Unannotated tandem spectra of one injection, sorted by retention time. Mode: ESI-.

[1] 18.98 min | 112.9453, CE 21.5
(59.049,2)
(68.994,100)

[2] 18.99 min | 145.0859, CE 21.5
(70.892,1)
(83.049,4)
(99.080,2)
(99.925,7)
(100.932,65)
(101.059,4)
(101.932,6)
(115.919,100)
(116.919,11)
(116.927,5)
(145.086,4)

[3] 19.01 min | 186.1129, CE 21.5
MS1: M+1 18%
(59.012,3)
(77.895,2)
(87.947,2)
(99.957,2)
(115.919,2)
(125.096,64)
(127.888,2)
(141.904,2)
(142.897,14)
(158.892,19)
(169.086,3)
(186.113,100)

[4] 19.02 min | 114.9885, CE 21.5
(68.994,13)
(72.044,1)
(97.930,14)
(98.023,1)
(99.924,100)
(114.988,2)

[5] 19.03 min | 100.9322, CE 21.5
(70.919,2)
(100.932,100)

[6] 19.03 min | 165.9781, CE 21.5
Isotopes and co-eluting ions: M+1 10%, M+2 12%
(57.974,1)
(134.006,1)
(165.978,100)

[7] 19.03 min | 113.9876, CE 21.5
(57.033,3)
(59.026,2)
(59.049,5)
(68.994,100)
(69.998,86)
(70.028,2)
(97.930,25)
(113.988,17)

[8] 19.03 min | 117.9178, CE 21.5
(99.924,100)
(100.925,16)
(101.923,4)
(101.929,1)
(117.918,37)

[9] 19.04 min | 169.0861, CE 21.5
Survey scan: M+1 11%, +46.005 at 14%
(51.930,3)
(71.049,10)
(97.064,6)
(114.004,3)
(123.080,7)
(125.060,10)
(125.096,100)
(127.045,4)
(169.086,47)

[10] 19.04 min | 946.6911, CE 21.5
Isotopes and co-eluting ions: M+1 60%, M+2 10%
(80.949,6)
(116.927,1)
(219.166,1)
(269.249,13)
(279.202,1)
(279.233,44)
(293.249,1)
(466.294,2)
(728.524,100)
(729.525,2)

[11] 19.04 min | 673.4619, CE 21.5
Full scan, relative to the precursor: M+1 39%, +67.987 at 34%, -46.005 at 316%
(163.033,12)
(204.811,9)
(307.196,9)
(319.134,10)
(392.228,10)
(448.459,11)
(627.458,100)

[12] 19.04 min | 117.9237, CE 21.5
(99.924,59)
(100.925,9)
(101.923,3)
(101.928,1)
(117.927,100)

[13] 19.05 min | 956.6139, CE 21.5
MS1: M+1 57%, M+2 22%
(99.924,1)
(100.932,19)
(115.919,47)
(116.927,2)
(158.974,100)

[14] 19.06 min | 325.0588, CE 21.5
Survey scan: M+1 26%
(65.070,2)
(68.940,22)
(68.944,28)
(162.025,28)
(163.032,16)
(166.096,2)
(175.865,2)
(216.874,2)
(298.176,2)
(307.191,3)
(325.059,100)

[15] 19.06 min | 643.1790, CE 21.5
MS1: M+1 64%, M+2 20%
(57.976,3)
(100.932,24)
(115.919,50)
(142.828,4)
(158.974,100)
(214.948,3)
(361.174,3)

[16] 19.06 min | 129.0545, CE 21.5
(84.937,45)
(85.028,100)
(99.924,63)
(101.023,23)
(129.055,42)

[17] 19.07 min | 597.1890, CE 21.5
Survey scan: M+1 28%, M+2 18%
(59.006,4)
(61.014,4)
(100.932,18)
(111.090,4)
(112.984,14)
(115.919,51)
(158.974,100)

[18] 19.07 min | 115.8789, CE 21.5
(99.924,100)
(115.877,5)

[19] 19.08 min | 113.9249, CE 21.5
(57.033,1)
(59.049,2)
(68.994,51)
(69.998,44)
(70.028,1)
(72.102,1)
(80.041,1)
(84.932,1)
(97.930,11)
(113.925,100)

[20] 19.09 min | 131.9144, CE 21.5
(99.924,8)
(100.932,6)
(115.919,100)

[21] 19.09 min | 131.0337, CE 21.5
(53.924,4)
(59.078,4)
(61.083,4)
(71.031,10)
(71.035,12)
(85.028,4)
(85.064,20)
(87.044,45)
(99.924,37)
(113.023,8)
(113.925,100)
(131.034,26)

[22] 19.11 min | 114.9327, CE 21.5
(68.994,15)
(97.930,10)
(99.924,56)
(114.933,100)

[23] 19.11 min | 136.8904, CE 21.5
(65.028,1)
(93.033,15)
(136.891,100)

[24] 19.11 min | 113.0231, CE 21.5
(59.049,1)
(68.994,100)

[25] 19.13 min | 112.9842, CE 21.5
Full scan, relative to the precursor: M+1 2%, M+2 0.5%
(59.049,1)
(68.994,100)
(71.035,1)
(112.984,10)

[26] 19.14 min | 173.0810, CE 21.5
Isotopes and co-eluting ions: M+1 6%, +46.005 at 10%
(59.012,4)
(82.086,2)
(99.924,6)
(100.932,2)
(106.034,2)
(111.080,57)
(112.083,2)
(115.919,6)
(116.927,8)
(127.112,3)
(129.055,2)
(129.091,5)
(129.878,3)
(130.985,2)
(173.081,100)

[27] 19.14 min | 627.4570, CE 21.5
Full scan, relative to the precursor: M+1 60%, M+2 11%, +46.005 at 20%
(135.145,1)
(147.055,4)
(162.024,5)
(163.032,40)
(245.075,19)
(273.070,3)
(599.460,10)
(609.445,7)
(627.457,100)

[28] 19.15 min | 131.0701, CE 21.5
(71.067,14)
(85.064,24)
(87.044,46)
(99.924,46)
(113.925,100)
(131.070,32)

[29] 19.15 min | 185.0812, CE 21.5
(90.986,5)
(97.065,5)
(123.080,7)
(125.096,19)
(140.899,67)
(141.091,69)
(156.894,100)
(162.928,5)
(185.081,49)

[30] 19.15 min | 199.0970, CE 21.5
(96.924,13)
(99.924,13)
(110.941,28)
(155.107,70)
(156.894,61)
(166.890,34)
(182.862,12)
(199.097,100)

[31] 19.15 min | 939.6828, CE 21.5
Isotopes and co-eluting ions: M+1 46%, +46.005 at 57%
(163.033,100)
(939.677,3)

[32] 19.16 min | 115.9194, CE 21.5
(70.352,2)
(99.924,12)
(115.919,100)

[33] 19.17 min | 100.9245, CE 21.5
(99.924,33)
(100.899,1)
(100.925,38)
(100.932,100)
(101.023,1)

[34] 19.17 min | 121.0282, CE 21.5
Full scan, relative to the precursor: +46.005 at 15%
(71.003,12)
(94.028,6)
(121.028,100)

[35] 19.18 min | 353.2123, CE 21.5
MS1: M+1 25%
(71.174,4)
(71.179,9)
(71.183,6)
(90.394,2)
(97.692,2)
(129.134,2)
(304.406,2)
(353.212,100)

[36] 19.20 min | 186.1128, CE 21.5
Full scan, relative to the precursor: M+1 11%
(52.997,2)
(115.919,2)
(125.096,64)
(129.054,2)
(142.897,11)
(143.070,3)
(158.892,17)
(169.085,2)
(186.113,100)

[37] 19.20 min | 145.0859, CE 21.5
(83.049,7)
(99.080,2)
(99.924,5)
(100.932,63)
(101.059,5)
(101.932,7)
(101.939,2)
(115.919,100)
(116.919,12)
(116.927,4)
(132.921,1)
(145.086,4)

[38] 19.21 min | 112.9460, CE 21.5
(59.049,1)
(68.994,100)

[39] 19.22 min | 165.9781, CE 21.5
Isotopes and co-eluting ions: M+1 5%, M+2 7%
(57.974,1)
(134.006,1)
(165.978,100)

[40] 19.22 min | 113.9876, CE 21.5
(56.924,2)
(59.049,4)
(68.994,100)
(69.998,90)
(70.028,2)
(97.930,22)
(113.988,14)

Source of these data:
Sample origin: Solanum lycopersicum
Instrument: Thermo Q Exactive Plus Orbitrap
This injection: method: C30 reversed phase, negative mode; extract: isopropanol/chloroform/methanol lipid extraction; treatment: control (no waterlogging); material: roots; strain: Moneymaker; chromatography: Reversed phase; Thermo Accucore C30 (150 x 2.1mm,2.6um)
Study: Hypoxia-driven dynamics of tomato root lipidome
